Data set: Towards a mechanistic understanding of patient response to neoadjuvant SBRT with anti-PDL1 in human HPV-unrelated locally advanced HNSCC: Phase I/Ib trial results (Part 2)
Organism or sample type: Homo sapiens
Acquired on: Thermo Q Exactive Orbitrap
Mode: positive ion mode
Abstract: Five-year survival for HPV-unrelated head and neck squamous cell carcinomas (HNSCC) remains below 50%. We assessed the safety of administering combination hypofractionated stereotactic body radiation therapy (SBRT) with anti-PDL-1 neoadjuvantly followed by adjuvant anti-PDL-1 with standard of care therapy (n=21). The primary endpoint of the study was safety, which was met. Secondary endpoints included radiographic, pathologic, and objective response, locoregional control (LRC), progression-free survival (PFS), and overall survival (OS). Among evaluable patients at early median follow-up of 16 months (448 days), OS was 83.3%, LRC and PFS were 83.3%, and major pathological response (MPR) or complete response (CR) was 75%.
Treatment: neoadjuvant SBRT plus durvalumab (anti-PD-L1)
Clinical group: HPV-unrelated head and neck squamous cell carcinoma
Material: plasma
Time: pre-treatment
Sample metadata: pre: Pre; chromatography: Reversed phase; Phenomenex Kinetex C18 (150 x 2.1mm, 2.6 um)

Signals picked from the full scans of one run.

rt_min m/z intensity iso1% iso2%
3.48 227.183 1.3e3 - -
3.49 171.943 2.5e3 - -
3.49 125.084 1.8e3 - -
3.49 138.091 1.5e3 - -
3.50 336.326 1.4e4 23 -
3.51 369.351 2.5e4 33 -
3.51 254.190 2.1e3 - -
3.51 198.185 1.8e3 - -
3.51 226.159 1.7e3 - -
3.51 112.519 2.0e3 - -
3.51 298.346 1.8e3 - -
3.51 730.538 1.7e3 - -
3.51 138.017 1.6e3 - -
3.52 214.253 1.4e3 - -
3.53 81.045 8.9e4 - -
3.53 102.091 5.0e4 9 -
3.53 99.055 2.6e4 - -
3.53 100.063 1.8e4 - -
3.53 98.071 1.2e4 - -
3.53 85.039 1.2e4 - -
3.53 71.060 1.2e4 - -
3.53 132.102 3.5e3 - -
3.53 106.951 2.8e3 - -
3.53 93.057 2.5e3 - -
3.53 550.627 2.3e3 - -
3.53 167.101 1.9e3 - -
3.53 213.142 1.8e3 - -
3.53 148.987 1.8e3 - -
3.53 832.240 1.7e3 - -
3.53 201.073 1.7e3 - -
3.53 252.195 1.6e3 - -
3.53 170.154 1.5e3 - -
3.54 215.125 1.8e3 - -
3.54 91.504 1.7e3 - -
3.54 112.021 1.7e3 - -
3.54 256.226 1.4e3 - -
3.54 188.978 1.4e3 - -
3.55 109.022 1.9e3 - -
3.56 152.047 2.6e3 - -
3.57 132.035 3.9e3 - -
3.57 110.522 1.9e3 - -
3.57 116.070 1.6e3 - -
3.57 136.022 2.4e4 - -
3.57 568.427 6.2e3 - -
3.57 252.174 3.0e3 - -
3.57 740.521 2.7e3 - -
3.57 120.102 2.4e3 - -
3.57 121.039 1.9e3 - -
3.57 226.159 1.2e3 - -
3.58 99.055 3.7e4 - -
3.58 100.063 2.9e4 - -
3.58 163.098 2.7e4 - -
3.58 138.066 1.4e4 - -
3.58 124.051 1.3e4 - -
3.58 72.068 9.1e3 - -
3.58 152.082 9.0e3 - -
3.58 120.055 8.2e3 - -
3.58 137.082 7.6e3 - -
3.58 96.068 4.4e3 - -
3.58 177.077 4.4e3 - -
3.58 748.526 2.9e3 - -
3.58 129.066 2.6e3 - -
3.58 86.060 2.6e3 - -
3.58 744.588 2.5e3 - -
3.58 97.063 2.4e3 - -
3.58 743.576 2.1e3 - -
3.58 797.528 2.1e3 - -
3.58 151.098 1.9e3 - -
3.58 172.169 1.9e3 - -
3.58 279.159 1.8e3 - -
3.58 676.546 1.8e3 - -
3.58 774.598 1.7e3 - -
3.58 212.164 1.3e3 - -
3.59 107.060 3.1e3 - -
3.59 140.107 1.6e3 - -
3.60 862.624 8.1e3 39 -
3.60 227.010 3.3e3 - -
3.60 158.986 2.2e3 - -
3.60 274.274 1.7e3 - -
3.60 230.140 1.7e3 - -
3.61 96.056 6.4e3 - -
3.61 111.055 3.4e3 - -
3.61 174.090 3.3e3 - -
3.61 79.029 2.5e3 - -
3.61 100.059 2.3e3 - -
3.61 526.377 2.2e3 - -
3.61 149.095 1.6e3 - -
3.61 394.352 1.5e3 - -
3.62 884.606 5.6e3 52 -
3.62 112.896 4.4e3 - -
3.62 178.991 3.3e3 - -
3.62 112.021 3.1e3 - -
3.62 191.093 2.8e3 - -
3.62 814.686 2.4e3 - -
3.62 133.063 2.4e3 - -
3.62 595.493 2.2e3 - -
3.62 133.530 2.1e3 - -
3.62 197.103 1.8e3 - -
3.62 222.052 1.4e3 - -
3.63 160.074 4.6e3 - -
